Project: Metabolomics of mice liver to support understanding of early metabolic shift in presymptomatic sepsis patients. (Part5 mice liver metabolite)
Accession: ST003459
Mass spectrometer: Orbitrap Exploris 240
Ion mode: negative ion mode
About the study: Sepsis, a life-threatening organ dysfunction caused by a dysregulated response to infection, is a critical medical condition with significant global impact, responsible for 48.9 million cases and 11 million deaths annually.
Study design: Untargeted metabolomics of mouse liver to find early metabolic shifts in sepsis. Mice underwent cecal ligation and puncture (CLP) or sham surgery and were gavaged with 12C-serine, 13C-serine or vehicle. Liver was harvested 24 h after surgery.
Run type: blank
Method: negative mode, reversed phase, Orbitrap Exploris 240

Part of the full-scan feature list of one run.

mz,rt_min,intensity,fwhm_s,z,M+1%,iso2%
469.782,0.91,2.6e4,17,-,-,-
148.879,0.92,9.6e4,29,-,-,-
248.904,0.92,8.6e4,38,-,-,-
303.913,0.92,7.4e4,24,-,-,-
283.856,0.92,4.7e4,13,-,-,-
267.887,0.92,3.4e4,15,-,-,-
295.882,0.92,3.3e4,13,-,-,-
218.868,0.92,2.8e4,26,-,-,-
218.970,0.99,9.5e4,4,-,-,-
323.900,0.99,8.9e4,3,-,-,-
194.990,0.99,8.7e4,3,-,-,-
204.974,0.99,8.3e4,4,-,-,-
201.071,0.99,6.1e4,4,-,-,-
195.968,0.99,4.8e4,4,-,-,-
175.983,0.99,4.6e4,3,-,-,-
254.976,0.99,4.3e4,4,-,-,-
203.087,0.99,4.0e4,4,-,-,-
250.908,0.99,3.0e4,4,-,-,-
203.074,1.00,4.1e4,4,-,-,-
298.914,1.00,3.0e4,4,-,-,-
104.929,1.02,9.5e4,4,-,-,-
192.929,1.02,7.9e4,8,-,-,-
182.955,1.02,7.0e4,6,-,-,-
323.885,1.02,6.2e4,2,-,-,-
145.941,1.02,5.3e4,29,-,-,-
148.939,1.02,4.3e4,4,-,-,-
322.887,1.02,4.3e4,3,-,-,-
258.952,1.02,3.6e4,5,-,-,-
365.884,1.02,2.6e4,5,-,-,-
191.936,1.02,2.5e4,21,-,-,-
339.857,1.03,8.2e4,3,-,-,-
108.989,1.03,6.7e4,5,-,-,-
184.950,1.03,3.7e4,3,-,-,-
329.828,1.03,3.4e4,3,-,-,-
340.857,1.03,3.4e4,5,-,-,-
130.940,1.03,2.7e4,41,-,-,-
87.009,1.03,2.5e4,8,-,-,-
230.956,1.04,6.9e4,4,-,-,-
154.974,1.04,4.8e4,4,-,-,-
500.784,1.04,2.6e4,3,-,-,-
239.903,1.05,1.0e5,4,-,-,-
511.793,1.05,6.4e4,3,-,-,-
326.830,1.05,5.5e4,3,-,-,-
248.904,1.05,4.8e4,5,-,-,-
98.907,1.05,4.2e4,4,-,-,-
193.877,1.06,3.7e4,6,-,-,-
210.884,1.08,5.0e4,5,-,-,-
159.916,1.09,7.2e4,2,-,-,-
180.879,1.09,6.4e4,2,-,-,-
443.831,1.09,3.1e4,3,-,-,-
84.991,1.09,2.9e4,3,-,-,-
299.919,1.09,2.5e4,6,-,-,-
149.887,1.09,2.3e4,6,-,-,-
145.881,1.10,9.4e4,5,-,-,-
140.917,1.10,4.2e4,3,-,-,-
159.860,1.10,4.2e4,5,-,-,-
173.876,1.10,4.1e4,5,-,-,-
212.876,1.10,2.8e4,9,-,-,-
102.957,1.10,2.4e4,3,-,-,-
128.878,1.11,9.0e4,4,-,-,-
203.844,1.11,8.6e4,5,-,-,-
228.846,1.11,7.5e4,5,-,-,-
157.863,1.11,6.6e4,5,-,-,-
232.764,1.11,6.5e4,5,-,-,-
211.831,1.11,6.2e4,2,-,-,-
141.868,1.11,5.7e4,5,-,-,-
232.925,1.11,5.4e4,3,-,-,-
119.908,1.11,5.2e4,5,-,-,-
171.879,1.11,5.1e4,6,-,-,-
159.855,1.11,4.9e4,2,-,-,-
234.761,1.11,4.6e4,6,-,-,-
230.843,1.11,4.6e4,6,-,-,-
230.766,1.11,4.4e4,5,-,-,-
181.838,1.11,4.2e4,2,-,-,-
191.867,1.11,3.9e4,5,-,-,-
200.851,1.11,3.1e4,2,-,-,-
292.892,1.11,2.9e4,3,-,-,-
310.902,1.11,2.6e4,3,-,-,-
102.933,1.13,8.8e4,3,-,-,-
220.845,1.13,7.8e4,3,-,-,-
174.829,1.13,7.7e4,3,-,-,-
339.838,1.13,7.0e4,2,-,-,-
183.848,1.13,6.0e4,5,-,-,-
185.884,1.13,5.6e4,5,-,-,-
222.842,1.13,4.6e4,3,-,-,-
138.860,1.13,4.5e4,6,-,-,-
158.847,1.13,4.4e4,4,-,-,-
278.828,1.13,4.3e4,3,-,-,-
185.845,1.13,4.2e4,5,-,-,-
242.852,1.13,3.8e4,6,-,-,-
169.834,1.13,3.5e4,3,-,-,-
277.877,1.13,3.1e4,5,-,-,-
166.833,1.13,3.0e4,3,-,-,-
227.879,1.13,2.8e4,8,-,-,-
230.874,1.13,2.6e4,5,-,-,-
210.950,1.14,9.5e4,5,-,-,-
275.880,1.14,7.6e4,5,-,-,-
247.885,1.14,4.4e4,5,-,-,-
340.836,1.14,3.4e4,4,-,-,-
269.845,1.14,3.0e4,3,-,-,-
341.836,1.14,2.7e4,4,-,-,-
142.947,1.14,2.7e4,14,-,-,-
251.787,1.14,2.4e4,3,-,-,-
285.909,1.15,4.1e4,5,-,-,-
205.936,1.17,4.7e4,5,-,-,-
195.913,1.17,2.9e4,7,-,-,-
187.861,1.19,6.2e4,4,-,-,-
122.894,1.19,6.0e4,4,-,-,-
265.890,1.19,5.3e4,5,-,-,-
244.884,1.19,4.1e4,3,-,-,-
197.890,1.19,4.1e4,4,-,-,-
189.858,1.19,3.7e4,4,-,-,-
153.900,1.19,3.6e4,5,-,-,-
215.926,1.19,3.6e4,5,-,-,-
224.921,1.19,3.4e4,4,-,-,-
159.887,1.19,3.4e4,5,-,-,-
234.856,1.19,3.1e4,5,-,-,-
161.884,1.19,2.8e4,3,-,-,-
232.859,1.19,2.7e4,9,-,-,-
214.893,1.19,2.7e4,5,-,-,-
106.944,1.19,2.6e4,4,-,-,-
241.908,1.23,9.7e4,3,-,-,-
220.986,1.23,9.6e4,3,-,-,-
238.914,1.23,8.7e4,3,-,-,-
231.879,1.23,8.5e4,5,-,-,-
179.015,1.23,8.2e4,2,-,-,-
194.990,1.23,7.3e4,4,-,-,-
228.886,1.23,6.6e4,3,-,-,-
219.990,1.23,4.5e4,3,-,-,-
251.002,1.23,4.5e4,3,-,-,-
230.883,1.23,4.2e4,3,-,-,-
148.984,1.23,4.0e4,3,-,-,-
151.914,1.23,4.0e4,3,-,-,-
194.924,1.23,3.3e4,4,-,-,-
205.932,1.24,9.1e4,3,-,-,-
184.879,1.24,5.7e4,4,-,-,-
251.938,1.24,4.4e4,4,-,-,-
194.907,1.24,4.4e4,4,-,-,-
175.983,1.24,4.0e4,4,-,-,-
221.852,1.24,3.3e4,5,-,-,-
143.932,1.24,3.1e4,4,-,-,-
223.943,1.24,2.8e4,3,-,-,-
85.947,1.28,6.8e4,8,-,-,-
230.843,1.28,4.6e4,8,-,-,-
157.863,1.28,4.5e4,8,-,-,-
228.897,1.28,3.1e4,7,-,-,-
130.936,1.28,2.5e4,16,-,-,-
115.921,1.28,2.4e4,4,-,-,-
148.879,1.29,7.3e4,9,-,-,-
208.934,1.29,2.9e4,20,-,-,-
293.885,1.30,9.7e4,7,-,-,-
275.919,1.30,8.5e4,8,-,-,-
265.890,1.30,8.4e4,7,-,-,-
283.856,1.30,6.1e4,7,-,-,-
210.879,1.30,5.0e4,8,-,-,-
246.965,1.30,4.6e4,53,-,-,-
216.870,1.30,3.3e4,9,-,-,-
285.853,1.30,3.0e4,7,-,-,-
203.889,1.30,2.5e4,7,-,-,-
102.934,1.31,8.0e4,49,-,-,-
305.871,1.34,2.8e4,9,-,-,-
145.941,1.35,5.3e4,5,-,-,-
225.934,1.37,8.7e4,3,-,-,-
181.925,1.37,8.1e4,3,-,-,-
274.859,1.37,7.3e4,92,1,20,-
235.962,1.37,5.0e4,2,-,-,-
335.888,1.37,4.2e4,3,-,-,-
481.818,1.37,4.0e4,2,-,-,-
512.794,1.37,3.3e4,19,-,-,-
98.907,1.38,8.4e4,6,-,-,-
349.868,1.38,8.4e4,5,-,-,-
138.907,1.38,7.3e4,5,-,-,-
339.838,1.38,6.2e4,4,-,-,-
178.880,1.38,5.9e4,10,-,-,-
92.920,1.38,5.8e4,3,-,-,-
308.864,1.38,5.2e4,6,-,-,-
193.877,1.38,4.7e4,5,-,-,-
138.860,1.38,3.8e4,10,-,-,-
100.905,1.38,3.5e4,4,-,-,-
320.864,1.38,3.0e4,28,-,-,-
209.927,1.38,3.0e4,5,-,-,-
341.835,1.38,2.8e4,5,-,-,-
342.871,1.38,2.6e4,6,-,-,-
159.916,1.38,2.6e4,5,-,-,-
334.864,1.38,2.4e4,62,-,-,-
316.801,1.38,2.4e4,11,-,-,-
164.836,1.40,9.7e4,5,-,-,-
187.861,1.40,9.7e4,5,-,-,-
159.869,1.40,8.5e4,13,-,-,-
183.848,1.40,8.3e4,5,-,-,-
210.885,1.40,7.4e4,6,-,-,-
189.858,1.40,7.0e4,5,-,-,-
248.887,1.40,6.5e4,3,-,-,-
326.830,1.40,6.5e4,12,1,18,51
212.882,1.40,6.0e4,5,-,-,-
153.900,1.40,5.6e4,5,-,-,-
185.845,1.40,5.2e4,4,-,-,-
238.858,1.40,5.2e4,5,-,-,-
145.941,1.40,5.1e4,22,-,-,-
207.919,1.40,5.0e4,5,-,-,-
210.950,1.40,4.5e4,6,-,-,-
163.929,1.40,4.1e4,4,-,-,-
149.887,1.40,3.8e4,5,-,-,-
240.855,1.40,3.0e4,7,-,-,-
203.906,1.40,2.6e4,5,-,-,-
143.952,1.40,2.5e4,20,-,-,-
130.875,1.40,2.5e4,3,-,-,-
197.890,1.41,5.4e4,6,-,-,-
228.960,1.41,3.9e4,12,-,-,-
232.764,1.41,3.7e4,8,-,-,-
258.916,1.41,3.3e4,7,-,-,-
234.761,1.41,3.0e4,8,-,-,-
298.835,1.41,2.7e4,10,-,-,-
229.892,1.42,6.4e4,3,-,-,-
416.797,1.42,4.1e4,36,-,-,-
183.905,1.42,3.1e4,3,-,-,-
336.836,1.42,2.6e4,21,-,-,-
226.981,1.42,2.6e4,3,-,-,-
254.976,1.43,8.6e4,3,-,-,-
334.838,1.43,6.2e4,12,-,-,-
273.900,1.43,3.7e4,3,-,-,-
255.935,1.43,3.6e4,3,-,-,-
265.869,1.43,3.0e4,3,-,-,-
255.840,1.43,2.7e4,3,-,-,-
253.843,1.43,2.6e4,3,-,-,-
343.995,1.44,9.1e4,10,1,15,-
265.851,1.45,4.8e4,16,-,-,-
101.934,1.53,5.4e4,3,-,-,-
115.921,1.53,4.8e4,5,-,-,-
163.897,1.53,4.2e4,2,-,-,-
130.936,1.53,3.9e4,3,-,-,-
134.895,1.53,3.7e4,10,-,-,-
99.926,1.53,3.5e4,10,-,-,-
218.867,1.53,3.0e4,28,-,-,-
121.906,1.53,2.5e4,11,-,-,-
155.910,1.54,6.7e4,30,-,-,-
216.870,1.54,4.0e4,25,-,-,-
220.909,1.55,9.2e4,29,-,-,-
146.931,1.55,8.4e4,4,-,-,-
125.899,1.55,8.4e4,11,-,-,-
498.785,1.55,8.1e4,9,1,26,83
160.893,1.55,6.7e4,4,-,-,-
161.894,1.55,6.7e4,3,-,-,-
103.920,1.55,6.3e4,208,-,-,-
159.894,1.55,6.1e4,4,-,-,-
190.888,1.55,5.9e4,3,-,-,-
295.882,1.55,5.8e4,32,-,-,-
156.895,1.55,5.6e4,4,-,-,-
309.856,1.55,5.5e4,156,-,-,-
469.781,1.55,5.5e4,4,-,-,-
117.936,1.55,5.2e4,45,-,-,-
205.936,1.55,5.0e4,19,-,-,-
164.895,1.55,5.0e4,4,-,-,-
181.907,1.55,4.7e4,4,-,-,-
158.893,1.55,4.5e4,3,-,-,-
93.909,1.55,4.3e4,5,-,-,-
654.720,1.55,4.3e4,6,1,36,-
96.970,1.55,4.2e4,6,-,-,-
184.890,1.55,3.8e4,3,-,-,-
161.926,1.55,3.8e4,9,-,-,-
188.888,1.55,3.6e4,3,-,-,-
88.933,1.55,3.5e4,13,-,-,-
350.858,1.55,3.3e4,4,-,-,-
213.918,1.55,3.3e4,9,-,-,-
218.869,1.55,3.2e4,22,-,-,-
467.787,1.55,3.0e4,4,-,-,-
539.788,1.55,2.9e4,8,-,-,-
191.936,1.55,2.6e4,8,-,-,-
186.888,1.55,2.6e4,7,-,-,-
432.792,1.55,2.5e4,3,-,-,-
311.852,1.55,2.4e4,9,-,-,-
502.780,1.55,2.3e4,12,-,-,-
240.872,1.56,6.4e4,156,-,-,-
171.879,1.56,6.1e4,152,-,-,-
342.825,1.56,3.9e4,5,-,-,-
114.918,1.56,2.9e4,33,-,-,-
119.908,1.61,8.4e4,5,-,-,-
101.934,1.61,4.0e4,4,-,-,-
184.856,1.61,2.8e4,34,-,-,-
208.934,1.64,2.3e4,8,-,-,-
107.907,1.70,2.3e4,16,-,-,-
217.871,1.76,3.2e4,35,-,-,-
163.897,1.76,2.4e4,5,-,-,-
145.941,1.83,4.6e4,32,-,-,-
119.907,1.86,5.9e4,5,-,-,-
173.876,1.86,4.6e4,26,-,-,-
177.957,1.87,2.9e4,28,-,-,-
211.918,1.90,5.0e4,30,-,-,-
216.870,1.90,4.0e4,22,-,-,-
183.848,1.92,4.5e4,13,-,-,-
189.858,1.92,3.9e4,5,-,-,-
185.845,1.92,3.2e4,9,-,-,-
238.858,1.92,2.8e4,5,-,-,-
208.934,1.92,2.3e4,39,-,-,-
187.861,1.93,4.5e4,19,-,-,-
164.836,1.94,4.9e4,27,-,-,-
223.839,1.94,2.6e4,32,-,-,-
149.887,1.94,2.4e4,7,-,-,-
195.811,1.98,9.4e4,51,-,-,-
255.822,1.98,8.3e4,58,-,-,-
285.853,1.98,5.8e4,153,-,-,-
179.842,1.98,4.0e4,89,-,-,-
218.868,1.98,3.0e4,17,-,-,-
165.844,1.99,9.7e4,137,-,-,-
257.819,1.99,8.4e4,29,-,-,-
199.805,1.99,5.8e4,26,-,-,-
203.844,1.99,4.2e4,62,-,-,-
211.831,1.99,3.2e4,20,-,-,-
259.816,2.00,2.9e4,59,-,-,-
221.947,2.03,6.4e4,44,-,-,-
167.928,2.03,2.6e4,35,-,-,-
102.933,2.23,7.2e4,4,-,-,-
130.936,2.30,3.6e4,5,-,-,-
255.861,2.30,3.5e4,54,-,-,-
134.895,2.30,3.0e4,5,-,-,-
210.879,2.32,7.7e4,140,-,-,-
145.881,2.32,7.2e4,154,-,-,-
217.871,2.32,3.5e4,73,-,-,-
145.941,2.34,4.4e4,4,-,-,-
102.934,2.38,7.9e4,8,-,-,-
151.897,2.38,3.8e4,170,-,-,-
98.907,2.38,3.0e4,17,-,-,-
212.877,2.41,3.3e4,24,-,-,-
216.870,2.45,4.5e4,28,-,-,-
218.868,2.45,3.5e4,20,-,-,-
145.941,2.49,4.9e4,9,-,-,-
216.871,2.53,3.7e4,11,-,-,-
102.934,2.54,7.2e4,9,-,-,-
177.845,2.55,3.7e4,66,-,-,-
218.868,2.55,3.2e4,22,-,-,-
163.897,2.56,3.2e4,4,-,-,-
228.846,2.64,9.9e4,110,-,-,-
119.908,2.69,8.5e4,6,-,-,-
157.863,2.69,6.1e4,141,-,-,-
115.921,2.69,3.7e4,8,-,-,-
257.857,2.69,3.3e4,156,-,-,-
121.904,2.69,2.6e4,8,-,-,-
216.870,2.70,4.1e4,11,-,-,-
102.934,2.77,7.7e4,7,-,-,-
210.885,2.77,2.6e4,10,-,-,-
145.941,2.80,4.4e4,12,-,-,-
119.907,2.87,9.8e4,3,-,-,-
101.934,2.87,5.3e4,7,-,-,-
163.897,2.87,5.1e4,3,-,-,-
126.874,2.87,4.8e4,110,-,-,-
121.904,2.87,2.6e4,5,-,-,-
228.897,2.88,3.1e4,117,-,-,-
218.868,2.89,2.6e4,10,-,-,-
208.935,3.03,3.0e4,19,-,-,-
646.686,3.07,3.3e4,17,1,31,-
102.934,3.09,7.8e4,10,-,-,-
469.782,3.09,3.3e4,44,-,-,-
283.856,3.11,8.4e4,124,-,-,-
169.907,3.11,7.9e4,174,-,-,-
230.843,3.11,6.5e4,49,-,-,-
159.860,3.11,4.5e4,115,-,-,-
224.921,3.11,3.3e4,58,-,-,-
158.939,3.11,2.9e4,11,-,-,-
261.851,3.16,3.3e4,45,-,-,-
145.941,3.19,4.9e4,59,-,-,-
216.870,3.19,4.3e4,40,-,-,-
115.921,3.20,8.1e4,3,-,-,-
101.934,3.20,8.1e4,3,-,-,-
99.926,3.20,7.8e4,3,-,-,-
134.895,3.20,7.8e4,3,-,-,-
163.897,3.20,7.5e4,3,-,-,-
130.936,3.20,5.9e4,3,-,-,-
147.947,3.20,3.8e4,5,-,-,-
142.914,3.20,3.7e4,5,-,-,-
121.904,3.20,3.6e4,4,-,-,-
145.923,3.20,3.3e4,14,-,-,-
127.942,3.20,3.3e4,3,-,-,-
114.949,3.20,2.8e4,3,-,-,-
234.856,3.20,2.8e4,24,-,-,-
332.796,3.20,2.4e4,154,-,-,-
221.877,3.20,2.3e4,15,-,-,-
218.867,3.26,2.9e4,28,-,-,-
102.934,3.32,8.4e4,7,-,-,-
102.933,3.39,6.7e4,3,-,-,-
216.871,3.44,3.9e4,28,-,-,-
171.904,3.44,2.8e4,77,-,-,-
195.907,3.46,4.0e4,161,-,-,-
216.870,3.54,3.5e4,13,-,-,-
163.897,3.54,3.1e4,3,-,-,-
115.921,3.54,3.0e4,4,-,-,-
102.934,3.57,7.8e4,9,-,-,-
216.871,3.61,4.5e4,15,-,-,-
455.787,3.66,4.0e4,124,-,-,-
119.907,3.70,7.4e4,12,-,-,-
115.921,3.70,3.5e4,18,-,-,-
218.868,3.76,3.3e4,38,-,-,-
216.871,3.77,4.0e4,16,-,-,-
208.934,3.80,2.5e4,18,-,-,-
102.934,3.83,7.7e4,27,-,-,-
267.887,3.83,4.0e4,153,-,-,-
143.910,3.86,2.8e4,28,-,-,-
293.864,3.86,2.3e4,4,-,-,-
303.893,3.88,2.5e4,4,-,-,-
145.941,3.90,4.2e4,7,-,-,-
168.836,4.01,4.2e4,9,-,-,-
